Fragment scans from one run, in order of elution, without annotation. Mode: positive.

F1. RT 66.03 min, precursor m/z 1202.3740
576.4515	100
577.3085	34
747.5634	27
1126.3578	23
649.5531	19
716.6505	18
791.5499	16
748.5161	16
796.2395	15
569.3995	12
936.5034	11
830.2717	10
790.6232	10
548.3649	9
798.0521	9
852.0072	7
1049.1320	7
618.4138	6

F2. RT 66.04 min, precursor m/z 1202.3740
576.3337	100
747.6257	25
1125.5388	18
1144.2780	14
793.5210	12
1142.9819	11
1184.2709	10
1153.3263	9
595.7184	9
790.6068	9
821.2483	8
649.6149	7
794.5818	7
863.3213	7
917.2570	6
833.6285	6
835.7300	6
459.0879	6

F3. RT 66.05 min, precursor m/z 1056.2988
236.9820	100
355.1015	27
311.0242	19
429.0351	18
371.0977	12
280.9324	10
385.0389	8
445.1679	8
607.1626	8
341.0222	7
459.1529	6
266.9583	6
533.2153	6
889.2369	6
681.1882	5
415.1112	4
519.1578	3

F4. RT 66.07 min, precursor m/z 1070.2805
237.0210	100
237.9743	30
311.0890	23
355.0817	19
356.0609	12
503.1440	10
430.1490	10
281.0137	10
371.1279	9
311.9735	9
1038.2096	8
445.0907	7
608.1786	7
607.0908	7
266.9638	7
429.0818	6
446.0657	6
384.9744	6

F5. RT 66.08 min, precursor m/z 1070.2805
237.0162	100
355.0406	23
311.0326	17
429.0172	12
503.0965	11
371.1229	9
341.0627	9
607.1873	8
281.0471	7
385.1049	7
459.1621	6
533.2147	6
445.1416	6
266.9391	4

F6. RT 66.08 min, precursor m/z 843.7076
184.0170	100
825.8047	16
185.0224	14
671.5065	6
702.6820	5
563.5175	4
513.5073	4
186.0059	4

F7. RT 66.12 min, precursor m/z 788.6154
183.9897	100
771.6377	52
468.4069	31
469.4386	18
573.4512	16
467.3650	13
491.3961	12
647.6366	12
517.3839	10
770.7390	10
599.5208	8
545.4657	7
571.5037	5
440.5270	5
184.9663	5
522.4283	5
515.4597	4
519.4213	4

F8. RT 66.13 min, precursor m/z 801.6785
184.0267	100
783.7233	29
784.6776	15
660.6761	9
520.5365	4
521.5895	4
741.6678	3

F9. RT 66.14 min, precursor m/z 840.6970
184.0717	100
146.9805	32
657.6267	32
635.6476	9
124.9989	6
656.6226	5
95.0849	4

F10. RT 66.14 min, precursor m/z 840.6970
781.6281	100
823.6724	67
651.5372	17
780.6614	16
655.5885	13
492.3855	12
493.4128	11
183.9863	9
650.5739	9
543.4160	8
542.4228	6
491.3889	6
823.0452	6
805.7106	5
657.7019	4
623.4822	4

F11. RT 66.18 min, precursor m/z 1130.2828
237.1200	100
355.1032	35
498.4149	34
506.3865	33
429.1111	28
311.1075	26
508.4164	26
371.0614	25
340.9829	23
1111.3867	20
507.3903	18
459.1604	15
607.2752	13
281.1033	13
445.1572	12
266.8976	12
681.2407	11
385.1538	11

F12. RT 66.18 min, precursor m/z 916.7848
601.5580	100
589.4241	81
617.5267	77
899.7850	76
881.7527	49
857.7811	46
619.6351	46
717.5891	30
643.5480	28
916.7836	22
642.6462	20
595.6194	18
629.6924	18
898.9010	16
594.5361	15
858.6149	13
600.5271	12
569.5367	12

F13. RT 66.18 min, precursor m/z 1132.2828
237.0773	100
238.0776	23
223.0615	15
239.0737	12
208.0352	8
225.0435	4
110.0594	3
285.0078	3

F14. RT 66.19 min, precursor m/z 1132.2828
236.9926	100
523.3954	46
355.0085	39
310.9653	32
1113.1318	29
1073.8750	29
549.4363	26
508.3570	24
1072.8436	23
237.9817	22
429.1553	21
609.3636	20
506.4708	18
342.0167	18
816.5635	16
371.0552	16
281.0781	15
239.0174	14

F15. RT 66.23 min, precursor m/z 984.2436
266.9507	100
341.0606	85
280.9915	72
326.9410	61
401.0531	55
207.0322	50
951.8223	48
253.0127	39
415.0517	36
221.0255	31
355.0639	28
489.1568	17
429.1450	14
474.9993	13
387.0099	13
312.9553	12
952.8580	12
248.9842	12

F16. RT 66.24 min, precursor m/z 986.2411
267.0379	100
967.8923	82
281.0105	77
340.9852	73
968.9008	64
327.0213	53
703.6425	53
206.9721	49
252.9465	49
269.1140	46
671.6212	39
268.0734	34
953.8641	34
635.5709	30
343.0492	28
704.5348	26
342.0319	25
389.1245	25

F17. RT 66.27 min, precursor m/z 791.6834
774.7000	100
493.4438	27
602.5443	26
601.5426	20
494.4539	19
492.4591	15
184.0309	14
606.5833	13
600.4768	7
491.4265	6
756.7317	6
791.6927	5
773.7020	5
775.4980	4
519.4744	3

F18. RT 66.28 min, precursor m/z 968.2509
281.0052	100
429.1797	83
503.1712	70
505.1015	61
431.1143	59
340.9782	50
430.1305	49
357.1288	40
282.9687	39
355.0610	37
504.1293	37
282.0066	34
343.0843	21
356.1418	20
267.0030	17
342.0698	14
221.1156	10
685.6582	10

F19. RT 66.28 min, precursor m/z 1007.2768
726.4425	100
975.9839	99
725.7500	92
755.2953	92
989.8964	76
976.9781	67
746.8542	52
597.5470	51
720.6550	49
727.4590	45
949.1342	41
851.9718	39
991.8394	39
605.4908	36
711.5807	35
405.2918	32
431.1903	30
629.5870	30

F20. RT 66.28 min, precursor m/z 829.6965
184.0017	100
688.6821	79
811.7577	41
770.6857	8
687.7719	7
563.6147	6
569.4632	5
774.6696	5
646.5961	5
812.7737	4
184.8472	4
549.5698	4
547.3578	3
186.0458	3
400.3844	3
629.5822	3
438.2342	3
677.7523	3

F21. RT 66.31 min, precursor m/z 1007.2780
989.9899	100
613.5748	95
975.6875	93
725.4249	63
646.4158	55
619.5046	35
611.7095	32
341.0610	28
948.9622	25
931.7595	24
897.8020	22
823.8984	22
972.2064	20
991.1215	20
989.0284	20
675.6066	20
875.6993	18
765.5781	18

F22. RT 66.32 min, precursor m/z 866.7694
849.6674	100
807.6187	76
593.4536	60
184.0695	54
592.5093	52
579.6025	46
725.7115	45
567.5261	37
681.6655	29
578.4935	29
566.4594	23
565.5242	21
866.7723	15
518.4911	15
651.6219	14
577.5778	14
591.5973	13
848.7070	13

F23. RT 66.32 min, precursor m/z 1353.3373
355.0435	100
341.0500	40
445.1803	36
446.1172	33
325.1839	29
371.1390	22
342.0658	20
430.1434	20
356.3021	19
281.0307	18
699.5287	16
990.7185	15
372.0344	15
1296.5927	14
1222.3380	14
1317.1636	14
727.7275	13
1292.2175	13

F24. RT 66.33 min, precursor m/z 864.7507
591.4904	100
847.6868	79
565.4541	69
577.5308	66
805.6410	62
517.4428	22
567.4264	16
649.4972	16
551.5111	13
569.4397	11
519.4659	10
518.4238	7
681.6056	6
804.7334	6
647.5564	6
829.7482	5
549.4948	5
593.5934	5

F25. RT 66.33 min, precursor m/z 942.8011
883.6019	100
925.7659	42
627.4982	37
641.5264	28
924.8805	28
669.5858	27
882.6166	25
615.4741	22
686.5596	21
643.3914	20
367.2024	18
879.7565	16
645.6983	16
668.5611	16
687.5194	15
626.5093	14
594.5903	13
621.4937	13

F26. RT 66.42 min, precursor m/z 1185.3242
849.5996	100
1167.0386	79
557.2946	45
1126.9546	42
815.4283	40
624.5214	34
577.8523	32
980.5610	26
498.6995	24
526.3792	23
876.0754	20
905.6027	18
589.5263	18
568.5524	16
1167.7103	14
913.8440	14
799.4742	13
984.6022	11

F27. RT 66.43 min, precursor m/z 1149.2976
237.0772	100
238.0778	40
239.0736	39
240.0755	10
223.0619	10
225.0571	4
311.0966	4
312.0965	3

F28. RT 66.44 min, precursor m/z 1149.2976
237.0070	100
238.0893	61
239.0610	61
311.0467	51
357.0371	41
431.1284	37
313.1511	28
312.1317	28
355.1930	27
356.0839	22
429.0902	20
373.1794	19
240.1958	19
371.0781	18
341.1029	18
372.1744	18
684.2434	17
268.9543	17

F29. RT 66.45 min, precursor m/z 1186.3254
420.2706	100
577.3605	90
827.4294	75
634.5464	66
732.6846	41
626.0187	34
851.8710	29

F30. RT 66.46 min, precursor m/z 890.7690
617.4982	100
575.5042	77
593.5046	38
591.4657	35
873.7969	33
603.5323	17
544.5056	16
831.7114	16
545.4601	14
577.5682	9
543.5082	7
569.4447	6
872.9530	6
595.4386	5
565.5374	5
570.5644	5
571.4829	4
855.7180	4

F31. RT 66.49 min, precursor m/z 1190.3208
1141.5404	100
1140.5615	63
807.1024	33
918.9547	25
646.7743	22
1171.9175	17
539.3731	13
1173.2284	13
926.6079	13
788.7477	12
734.5303	10
429.2656	9
682.5795	9
568.2844	9
533.3285	8
798.4664	8
567.5580	7
327.9969	6

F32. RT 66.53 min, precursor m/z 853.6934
184.0717	100
164.0070	23
712.6246	19
690.6426	19
120.9652	12
185.0754	10
124.9990	3

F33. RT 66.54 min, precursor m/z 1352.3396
445.0266	100
428.9847	81
355.0462	65
371.0711	40
340.9713	32
503.1299	22
281.0064	9
698.5209	9
1309.9902	8
519.0316	8
919.6660	8
445.6672	7
797.6500	7
326.7291	7
325.0345	5
1264.0808	5
1334.1442	5
997.1625	3

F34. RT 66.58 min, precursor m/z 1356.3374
429.1254	100
355.1247	63
1338.2228	51
341.0491	48
372.1111	44
371.1142	41
1356.3475	40
430.1683	39
1070.4148	36
357.0851	36
280.9948	36
447.0558	33
356.1836	32
891.7505	32
432.0500	32
674.7542	30
374.0360	29
593.3686	27

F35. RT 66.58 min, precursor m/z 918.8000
883.8446	100
591.4290	88
901.8645	71
900.7332	64
617.6099	58
603.5508	54
619.5638	40
618.5809	37
719.5161	34
602.5330	33
601.5231	31
859.7091	29
620.5886	28
621.6100	27
589.5029	26
645.6290	24
573.4741	23
663.4986	22

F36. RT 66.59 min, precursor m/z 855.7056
714.6138	100
837.8186	31
599.4523	28
582.5040	22
796.5659	20
551.5416	19
184.0325	13
581.4529	13
812.5790	12
552.5255	11
838.7510	11
713.7346	8
795.5808	5
577.5598	4
467.3998	4
670.7294	4
579.3998	4
638.4059	3

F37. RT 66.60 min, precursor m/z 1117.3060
237.0772	100
238.0779	22
239.0743	10
223.0612	8
311.0956	4
299.0589	3
225.0411	3

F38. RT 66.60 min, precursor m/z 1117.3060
237.0433	100
238.0830	27
311.1511	26
355.1561	19
431.1680	17
281.0520	16
429.1568	16
239.1139	15
371.0744	15
385.0474	13
430.1809	13
356.0413	12
341.1060	11
357.0916	9
267.0356	9
313.1463	9
282.0356	8
325.0848	8

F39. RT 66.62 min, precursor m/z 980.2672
359.0252	100
299.0588	96
355.0667	68
221.0822	64
149.0434	62
225.0406	53
281.0486	52
239.0928	42
341.0150	38
415.0331	32
285.0072	30
167.0538	22
344.9731	21
429.0851	19
418.9918	9
400.9798	8
475.0016	6
342.9933	4

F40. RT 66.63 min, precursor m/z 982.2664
299.0595	100
149.0437	96
359.0254	82
221.0824	75
225.0409	67
355.0673	65
239.0931	52
281.0491	49
356.0682	35
341.0156	35
357.0643	33
300.0594	32
285.0074	32
167.0541	31
360.0259	30
301.0553	27
361.0235	25
415.0336	23

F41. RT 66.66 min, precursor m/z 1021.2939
692.5883	100
691.4120	52
643.5346	42
1004.6912	42
693.5249	31
507.3287	25
417.3182	17
682.7670	16
485.5193	16
718.6753	14
747.6373	14
817.6921	13
670.6735	11
675.4915	10
1003.4572	8
776.3380	7

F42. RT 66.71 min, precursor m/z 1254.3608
1205.1652	100

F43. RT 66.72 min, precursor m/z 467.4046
211.1271	100
183.0815	87
109.0948	37
123.0586	19
137.0324	12
239.2449	9
155.0313	9
111.0428	8
165.1723	8
193.2169	6
183.9712	4
151.0769	4
95.0323	4

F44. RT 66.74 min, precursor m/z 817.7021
184.0022	100
800.6890	24
799.6906	18
185.0379	8
520.5431	4
600.4703	4
599.4964	3
521.4839	3

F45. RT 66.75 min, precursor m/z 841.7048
183.9988	100
824.7057	20
825.6987	15
185.0022	9
783.7170	6
495.4933	5
515.5002	5
496.5044	4
657.5879	4

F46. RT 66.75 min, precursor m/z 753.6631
364.2828	100
392.3286	74
365.3440	57
393.3458	51
695.5291	49
612.5644	32
390.4551	32
694.5331	28
735.6083	27
389.3640	25
736.6707	21
362.2328	17
479.4706	15
361.3215	13
571.6505	10
184.0854	10
487.5870	9
469.4746	9

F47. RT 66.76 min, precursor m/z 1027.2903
995.8306	100
978.3551	67
966.9091	47
281.1728	39
355.0027	36
356.0322	33
416.2139	28
266.9998	27
1010.1060	23
934.0974	20
597.2742	19
991.8043	16
445.4240	15
311.2015	15
368.4383	14
997.8413	14
564.0240	13
610.0927	13

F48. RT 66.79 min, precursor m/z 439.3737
183.0782	100
109.0939	32
211.0998	29
155.0701	24
95.0509	21
123.0443	7
165.1444	6
137.0400	4
383.3371	3

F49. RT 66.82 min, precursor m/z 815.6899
184.0514	100
799.7323	46
798.7621	22
185.0325	15
599.5264	11
520.4762	9
521.4630	8
519.4653	6
598.6319	6
781.7588	4

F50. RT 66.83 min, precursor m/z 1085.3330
237.0773	100
238.0775	25
239.0742	16
223.0618	8
311.0941	7
225.0442	4
299.0611	3

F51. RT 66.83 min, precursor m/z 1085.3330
237.0549	100
238.0694	22
311.0874	18
371.1962	16
355.1302	14
340.9922	9
356.1109	9
683.2974	9
239.1366	9
385.0602	8
831.3475	7
504.2794	7
430.9959	7
609.2449	7
905.4441	6
313.1465	6
445.0636	6
1054.4387	5

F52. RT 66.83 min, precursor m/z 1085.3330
237.0396	100
238.0551	25
311.1388	15
608.1923	11
355.0917	11
371.1106	10
445.1107	9
312.1089	9
281.1658	7
607.1703	7
430.0277	7
341.0287	6
830.1722	5
429.1470	5
446.1443	5
460.1552	5
385.1663	4
356.3363	4

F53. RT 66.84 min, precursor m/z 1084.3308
237.0023	100
311.0343	22
354.9843	13
371.0185	13
607.1143	11
281.0427	11
429.0392	10
459.2096	10
445.1161	9
903.2450	7
385.0958	7
681.1891	6
755.1628	6
829.3394	5
518.9561	5
369.0162	5
1052.3823	5
267.1213	5

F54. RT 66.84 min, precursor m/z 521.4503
265.1778	100
183.0755	50
237.1650	25
247.1864	24
211.0992	19
321.3327	17
257.2618	16
135.0384	15
109.0352	14
447.3835	12
123.0652	10
149.0586	9
165.1615	9
121.0350	9
163.1048	6
151.1086	6
285.2646	6
219.1372	6

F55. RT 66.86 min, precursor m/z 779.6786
655.7220	100
656.7114	51
744.6001	35
523.4277	19
762.7101	19
761.6587	16
721.5294	12
393.3223	10
495.2215	9
541.4905	9
638.6261	8
184.0760	7
561.5638	7
654.6322	7
562.5618	5
493.4697	5
590.5580	5
747.7197	5

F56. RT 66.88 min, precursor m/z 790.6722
773.6805	100
468.4263	97
469.4203	76
467.4410	44
184.0447	31
573.4969	21
545.5553	16
572.5084	14
544.4670	12
496.4541	9
287.2335	9
288.2371	8
772.9341	8
497.4742	8
755.7312	7
523.5240	7
517.5170	6
522.5565	6

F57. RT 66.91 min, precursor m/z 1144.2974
237.1133	100
429.0230	59
311.1613	51
355.0215	42
1112.3829	33
280.9909	29
430.0999	27
341.0606	24
608.1420	24
238.0717	18
355.9404	15
385.1771	14
445.1464	13
371.3158	13
342.3009	12
607.0356	12
359.0472	11
372.1360	11

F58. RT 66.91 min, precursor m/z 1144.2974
237.0235	100
355.0058	50
429.0230	47
311.0829	29
340.9935	18
280.9931	16
503.0862	15
370.9983	13
607.2118	13
1111.2059	11
385.0977	11
459.1449	11
266.9048	10
445.1000	10
533.1313	7
681.2175	6
889.2578	5
519.0996	5

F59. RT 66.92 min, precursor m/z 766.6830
495.4329	100
549.5573	93
494.4102	91
548.5236	59
625.5508	57
749.6616	55
493.4754	42
467.4727	28
748.6246	23
466.4146	22
523.5055	21
521.5077	21
183.9958	19
577.5172	16
522.5710	16
576.5746	13
520.5718	12
547.5234	12

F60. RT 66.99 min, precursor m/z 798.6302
780.6516	100
197.0206	75
598.5033	68
198.0068	65
467.3737	63
313.2491	57
468.4140	55
626.6224	44
199.0531	38
314.2495	38
570.5409	37
716.7117	36
597.5289	34
739.5780	32
542.5569	31
184.0063	27
766.5660	26
600.5714	25

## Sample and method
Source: Mus musculus
Method: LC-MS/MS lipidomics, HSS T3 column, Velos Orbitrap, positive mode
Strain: C57BL/6J
Material: lung
Study: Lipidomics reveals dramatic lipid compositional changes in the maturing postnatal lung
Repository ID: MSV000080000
